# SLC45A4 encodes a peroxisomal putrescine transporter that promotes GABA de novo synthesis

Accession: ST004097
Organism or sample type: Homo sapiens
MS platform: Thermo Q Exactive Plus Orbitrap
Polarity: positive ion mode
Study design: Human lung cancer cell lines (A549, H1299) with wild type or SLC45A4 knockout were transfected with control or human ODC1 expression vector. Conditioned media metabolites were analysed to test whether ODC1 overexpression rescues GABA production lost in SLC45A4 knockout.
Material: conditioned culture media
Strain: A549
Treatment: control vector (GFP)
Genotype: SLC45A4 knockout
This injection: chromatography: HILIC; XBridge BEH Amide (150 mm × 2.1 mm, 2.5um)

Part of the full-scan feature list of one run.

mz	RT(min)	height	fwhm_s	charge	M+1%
289.293	1.85	5.7e4	23	-	-
365.136	1.85	1.7e5	95	-	-
261.110	1.85	1.7e5	98	-	-
278.132	1.85	6.1e4	93	-	-
438.379	1.85	5.8e4	35	-	-
301.056	1.85	5.7e4	19	-	-
270.279	1.85	5.4e4	21	-	-
350.327	1.85	5.1e4	218	-	-
291.253	1.85	4.4e4	18	-	-
400.254	1.85	4.3e4	18	-	-
207.124	1.85	4.0e4	18	-	-
239.089	1.87	7.2e4	25	-	-
338.108	1.89	4.1e4	19	-	-
157.050	1.89	9.1e4	97	-	-
392.264	1.89	5.3e4	15	-	-
268.176	1.89	3.9e4	29	-	-
296.100	1.90	1.6e5	17	-	-
232.023	1.90	8.7e4	22	-	-
368.425	1.90	7.1e4	13	-	-
203.092	1.90	6.8e4	24	-	-
287.100	1.90	6.7e4	18	-	-
194.147	1.90	6.0e4	14	-	-
394.353	1.90	5.5e4	186	-	-
267.195	1.90	5.3e4	221	-	-
304.300	1.90	5.3e4	11	-	-
220.118	1.90	4.9e4	15	-	-
270.073	1.90	4.9e4	14	-	-
482.405	1.90	3.9e4	19	-	-
247.154	1.90	3.8e4	15	-	-
385.090	1.91	1.6e5	19	1	19
247.034	1.91	1.2e5	18	-	-
406.280	1.91	1.0e5	16	-	-
402.117	1.91	9.0e4	21	-	-
237.144	1.91	8.9e4	16	-	-
309.227	1.91	8.7e4	54	-	-
259.105	1.91	7.7e4	19	-	-
243.064	1.91	7.0e4	10	-	-
210.041	1.91	5.3e4	15	-	-
293.196	1.91	4.5e4	22	-	-
267.172	1.91	4.2e4	18	-	-
183.077	1.91	4.2e4	13	-	-
194.154	1.92	9.1e4	20	-	-
166.098	1.92	6.6e4	28	-	-
164.079	1.92	6.4e4	98	-	-
274.274	1.92	2.0e5	12	1	18
281.171	1.92	1.2e5	18	-	-
325.197	1.92	8.8e4	16	-	-
279.074	1.92	8.7e4	19	-	-
199.073	1.92	5.9e4	14	-	-
195.186	1.92	4.5e4	16	-	-
237.169	1.92	4.2e4	10	-	-
368.264	1.92	4.1e4	15	-	-
129.018	1.93	6.5e4	21	-	-
242.284	1.93	5.1e4	11	-	-
214.036	1.93	4.0e4	10	-	-
386.074	1.93	3.8e4	9	-	-
537.879	1.94	2.5e5	1	-	-
578.906	1.94	2.3e5	1	-	-
552.910	1.94	1.5e5	1	-	-
209.173	1.95	6.4e4	19	-	-
179.128	1.95	5.6e4	10	-	-
103.087	1.95	1.3e5	9	-	-
185.081	1.95	6.7e4	98	-	-
198.149	1.95	5.0e4	11	-	-
192.138	1.95	4.8e4	26	-	-
219.134	1.96	2.5e5	6	-	-
204.052	1.96	2.3e5	7	-	-
210.170	1.96	2.1e5	18	-	-
160.062	1.96	1.5e5	7	-	-
259.154	1.96	1.4e5	96	-	-
304.285	1.96	1.1e5	8	-	-
284.331	1.96	1.1e5	8	-	-
230.140	1.96	9.6e4	6	-	-
117.091	1.96	7.8e4	18	-	-
206.067	1.96	6.9e4	26	-	-
115.095	1.96	4.8e4	10	-	-
115.076	1.96	4.7e4	18	-	-
253.191	1.96	4.4e4	14	-	-
396.128	1.96	4.2e4	4	-	-
204.102	1.96	4.1e4	16	-	-
237.159	1.96	3.9e4	10	-	-
214.253	1.97	9.6e4	6	-	-
221.078	1.97	8.0e4	9	-	-
246.243	1.97	7.8e4	7	-	-
198.185	1.97	6.2e4	13	-	-
82.053	1.97	5.8e4	261	-	-
399.178	1.97	4.8e4	24	-	-
192.123	1.97	8.1e4	7	-	-
179.118	1.97	6.5e4	13	-	-
209.013	1.97	4.1e4	2	-	-
191.128	1.97	4.1e4	14	-	-
193.002	1.98	2.1e5	7	-	-
148.097	1.98	1.5e5	6	-	-
219.174	1.98	1.3e5	4	-	-
290.269	1.98	1.3e5	5	-	-
226.034	1.98	1.2e5	7	-	-
182.118	1.98	1.2e5	11	-	-
294.206	1.98	1.1e5	16	-	-
191.092	1.98	9.4e4	4	-	-
194.997	1.98	8.8e4	6	-	-
124.076	1.98	8.0e4	11	-	-
178.986	1.98	7.7e4	7	-	-
223.154	1.98	7.7e4	10	-	-
214.984	1.98	7.5e4	6	-	-
327.141	1.98	6.6e4	5	-	-
282.191	1.98	5.8e4	31	-	-
284.185	1.98	5.0e4	19	-	-
236.165	1.98	4.9e4	4	-	-
403.101	1.98	4.8e4	14	-	-
245.136	1.98	4.8e4	2	-	-
209.129	1.98	4.8e4	12	-	-
167.107	1.98	4.4e4	16	-	-
210.185	1.98	4.4e4	18	-	-
158.190	1.98	1.5e5	4	-	-
504.338	1.98	1.4e5	4	-	-
237.196	1.98	1.3e5	16	-	-
763.492	1.98	1.1e5	3	-	-
207.018	1.98	1.1e5	7	-	-
267.180	1.98	8.7e4	5	-	-
308.185	1.98	8.1e4	6	-	-
369.223	1.98	8.0e4	11	-	-
355.233	1.98	7.8e4	5	-	-
326.254	1.98	7.2e4	100	-	-
153.102	1.98	5.9e4	15	-	-
172.097	1.98	5.9e4	10	-	-
156.102	1.98	5.8e4	12	-	-
807.519	1.98	5.8e4	4	2	88
182.190	1.98	5.5e4	5	-	-
252.207	1.98	5.4e4	2	-	-
264.144	1.98	5.3e4	12	-	-
184.133	1.98	5.2e4	20	-	-
829.531	1.98	5.0e4	3	-	-
186.185	1.98	4.6e4	7	-	-
228.269	1.98	4.5e4	2	-	-
181.134	1.98	4.3e4	56	-	-
291.116	1.99	2.4e5	3	-	-
307.186	1.99	2.3e5	4	-	-
314.181	1.99	2.2e5	4	-	-
152.107	1.99	2.1e5	4	-	-
138.091	1.99	2.0e5	6	-	-
335.106	1.99	1.9e5	5	-	-
703.575	1.99	1.8e5	3	1	39
351.213	1.99	1.7e5	4	-	-
522.356	1.99	1.7e5	3	1	27
428.249	1.99	1.5e5	4	-	-
272.258	1.99	1.5e5	4	-	-
231.084	1.99	1.4e5	18	-	-
377.233	1.99	1.4e5	4	2	44
460.312	1.99	1.3e5	4	-	-
226.129	1.99	1.3e5	5	-	-
741.479	1.99	1.2e5	4	2	81
402.234	1.99	1.2e5	4	-	-
760.585	1.99	1.2e5	4	1	47
89.071	1.99	1.1e5	295	-	-
416.286	1.99	1.1e5	5	-	-
395.239	1.99	1.1e5	4	-	-
321.131	1.99	1.0e5	4	-	-
357.236	1.99	9.8e4	5	-	-
465.286	1.99	9.1e4	3	-	-
326.196	1.99	8.9e4	4	-	-
200.237	1.99	8.8e4	6	-	-
459.304	1.99	8.6e4	5	2	53
174.149	1.99	8.6e4	4	-	-
144.175	1.99	7.7e4	3	-	-
631.414	1.99	7.4e4	5	-	-
176.071	1.99	6.8e4	3	-	-
253.128	1.99	6.8e4	7	-	-
343.296	1.99	6.7e4	2	-	-
415.201	1.99	6.5e4	3	-	-
724.469	1.99	6.3e4	3	-	-
299.149	1.99	6.2e4	2	-	-
167.118	1.99	6.0e4	11	-	-
282.206	1.99	5.6e4	4	-	-
177.112	1.99	5.6e4	20	-	-
155.154	1.99	5.4e4	8	-	-
355.220	1.99	5.2e4	3	-	-
788.616	1.99	5.2e4	3	-	-
413.250	1.99	5.2e4	9	-	-
490.286	1.99	5.1e4	4	-	-
258.279	1.99	4.9e4	3	-	-
322.186	1.99	4.9e4	7	-	-
172.170	1.99	4.8e4	3	-	-
272.295	1.99	4.7e4	5	-	-
200.968	1.99	4.3e4	3	-	-
185.129	1.99	4.3e4	23	-	-
156.113	1.99	4.0e4	2	-	-
95.025	1.99	3.9e4	20	-	-
652.412	1.99	2.5e5	4	-	-
156.138	1.99	2.2e5	4	-	-
399.249	1.99	2.0e5	17	2	37
358.207	1.99	1.9e5	4	-	-
160.043	1.99	1.8e5	4	-	-
270.155	1.99	1.8e5	5	-	-
200.201	1.99	1.7e5	4	-	-
297.217	1.99	1.6e5	5	-	-
548.364	1.99	1.4e5	3	-	-
696.438	1.99	1.4e5	4	-	-
157.170	1.99	1.3e5	6	-	-
592.391	1.99	1.3e5	4	-	-
697.453	1.99	1.3e5	5	2	75
